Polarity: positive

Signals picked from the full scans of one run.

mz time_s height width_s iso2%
139.987 283 1.1e1 5 -
159.962 283 8.5e0 3 -
115.969 283 1.6e1 12 -
171.985 284 1.0e1 6 -
102.014 285 1.3e1 4 -
437.975 285 1.1e1 5 -
736.337 285 9.1e0 4 -
128.958 285 4.5e1 9 -
655.146 285 3.9e1 3 -
169.975 285 2.3e1 6 -
479.095 286 5.2e1 2 24
111.990 286 2.0e1 11 -
325.098 287 1.5e1 4 -
102.020 287 2.0e1 6 -
171.993 287 1.2e1 6 -
128.955 288 4.7e1 7 -
498.229 288 4.4e1 2 -
186.955 288 4.1e1 9 -
596.121 288 2.5e1 6 -
112.020 288 1.8e1 10 -
207.061 289 2.2e1 4 -
373.108 289 1.2e1 5 -
102.098 289 7.4e0 7 -
111.023 289 4.9e1 12 -
165.059 290 2.6e1 5 -
679.063 290 2.6e1 4 -
110.022 290 1.5e1 13 -
855.076 291 5.5e1 4 -
678.044 291 3.5e1 4 -
854.060 291 5.3e1 2 -
795.048 291 4.7e1 4 -
209.150 291 1.4e1 3 -
799.615 291 1.4e1 4 -
774.542 292 3.6e1 2 -
826.089 292 3.2e1 4 -
1263.241 292 2.1e1 4 -
1594.193 292 5.2e1 3 -
826.058 292 4.4e1 5 -
813.125 292 2.9e1 3 -
1541.284 292 2.8e1 2 -
743.426 292 1.9e1 3 -
914.065 293 1.7e1 4 -
115.972 293 1.4e1 4 -
143.041 293 9.1e0 2 -
139.990 293 9.1e0 4 -
413.040 294 3.4e1 5 -
626.144 294 1.0e1 5 -
657.139 295 3.0e1 3 -
145.931 295 9.1e0 3 -
141.960 296 3.2e1 7 -
706.247 296 1.3e1 3 -
465.110 296 9.1e0 5 -
102.022 297 1.7e1 7 -
578.120 297 3.3e1 6 -
143.046 297 1.2e1 9 -
171.991 297 1.2e1 7 -
579.128 298 5.4e1 3 -
567.134 298 5.3e1 6 -
581.129 298 2.5e1 4 -
115.968 298 1.3e1 6 -
549.020 298 1.0e1 4 -
249.063 298 8.1e0 4 -
355.105 298 4.3e1 2 -
347.065 299 5.2e1 3 -
111.990 299 1.8e1 4 -
112.022 299 1.5e1 4 -
534.167 299 9.1e0 4 -
624.223 300 2.1e1 8 -
510.206 301 5.3e1 3 -
771.165 301 4.7e1 4 -
438.077 301 4.8e1 5 -
649.203 301 2.7e1 3 -
569.275 302 3.8e1 4 -
186.957 302 3.1e1 8 -
738.063 302 2.2e1 4 -
734.084 302 1.4e1 3 -
655.142 303 3.9e1 4 -
739.048 303 9.1e0 3 -
100.514 303 1.2e1 9 -
115.971 306 1.9e1 6 -
159.956 306 8.5e0 3 -
143.040 306 7.1e0 8 -
351.057 307 2.0e1 3 -
594.237 307 2.8e1 5 -
478.081 307 1.3e1 4 -
744.162 307 8.1e0 4 -
158.005 308 3.9e1 9 -
552.220 308 2.5e1 6 -
102.019 308 2.1e1 13 -
130.010 308 1.6e1 4 -
787.143 308 5.7e1 4 -
110.022 308 1.8e1 10 -
133.107 308 1.1e1 3 -
141.962 309 4.2e1 36 -
393.185 309 3.4e1 4 -
588.276 311 3.1e1 4 -
128.955 311 5.3e1 8 -
655.128 311 2.2e1 4 -
601.139 312 2.6e1 4 -
115.971 312 1.3e1 4 -
433.094 312 4.1e1 3 -
112.020 312 2.2e1 12 -
112.959 312 1.0e1 4 -
801.167 313 2.3e1 2 -
137.062 313 1.1e1 3 -
143.044 313 7.1e0 5 -
128.957 314 3.9e1 4 -
778.196 314 1.2e1 5 -
114.972 314 1.2e1 4 -
171.995 314 1.0e1 5 -
163.039 316 1.3e1 3 -
111.025 317 3.8e1 8 -
149.039 317 3.6e1 3 -
875.111 317 9.1e0 4 -
579.121 317 7.1e0 5 -
757.138 317 2.9e1 3 -
635.992 317 2.5e1 5 -
112.961 317 1.1e1 3 -
1040.104 318 5.0e1 3 -
525.092 318 4.9e1 4 -
1017.160 318 2.3e1 3 -
509.107 318 2.0e1 3 -
899.114 318 1.0e1 3 -
508.086 319 1.8e1 2 -
145.931 319 1.1e1 3 -
139.984 319 9.0e0 3 -
141.960 320 3.1e1 5 -
351.055 320 3.5e1 3 -
393.169 321 5.4e1 2 -
862.130 321 1.3e1 5 -
469.020 321 1.3e1 5 -
800.101 321 8.1e0 4 -
117.938 321 6.8e0 6 -
267.067 321 2.2e1 5 -
402.230 321 1.5e1 2 -
159.113 321 1.3e1 3 -
133.105 322 4.0e1 4 -
130.015 322 2.0e1 10 -
139.994 323 1.4e1 5 -
112.020 324 1.9e1 11 -
102.018 324 1.2e1 4 -
185.114 324 8.4e0 4 -
110.025 324 2.0e1 7 -
143.961 324 1.0e1 3 -
241.877 324 8.1e0 4 -
186.955 325 3.6e1 9 -
100.513 325 1.2e1 8 -
115.971 326 1.6e1 13 -
149.033 327 8.9e0 6 -
112.022 327 1.5e1 8 -
114.975 327 1.4e1 6 -
209.075 327 7.2e0 5 -
111.022 328 4.9e1 12 -
491.096 328 3.9e1 2 -
283.144 328 1.1e1 3 -
437.134 328 8.1e0 3 -
171.994 329 1.3e1 4 -
111.025 329 4.6e1 3 -
110.019 329 1.5e1 5 -
156.969 329 1.0e1 5 -
158.002 330 3.1e1 3 -
102.017 330 1.9e1 7 -
143.046 330 8.1e0 4 -
741.170 330 1.8e1 4 -
515.091 331 2.6e1 2 -
671.136 332 3.3e1 5 -
711.155 332 2.8e1 4 -
139.987 332 1.5e1 4 -
100.510 332 1.1e1 7 -
100.514 333 1.2e1 7 -
117.935 333 1.0e1 6 -
159.963 333 1.4e1 5 -
154.993 335 1.8e1 4 -
102.022 335 1.7e1 8 -
111.025 336 4.4e1 7 -
171.988 336 1.2e1 4 -
110.023 336 1.0e1 7 -
158.005 337 3.7e1 11 -
112.963 337 1.0e1 6 -
186.956 337 4.2e1 11 -
111.992 337 1.8e1 4 -
494.091 337 1.1e1 4 -
128.956 338 5.7e1 43 -
720.176 338 4.2e1 3 -
112.018 338 2.1e1 5 -
491.092 338 1.4e1 3 -
830.118 338 8.1e0 4 -
141.964 339 4.1e1 7 -
145.938 340 1.2e1 4 -
111.022 340 5.3e1 22 -
130.012 340 2.0e1 18 -
111.527 341 1.1e1 3 -
112.022 342 2.4e1 3 -
997.225 342 8.1e0 3 -
711.150 342 2.8e1 3 -
112.965 342 1.2e1 6 -
110.023 343 2.0e1 21 -
791.226 343 8.1e0 4 -
821.211 343 8.1e0 3 -
229.137 345 1.1e1 3 -
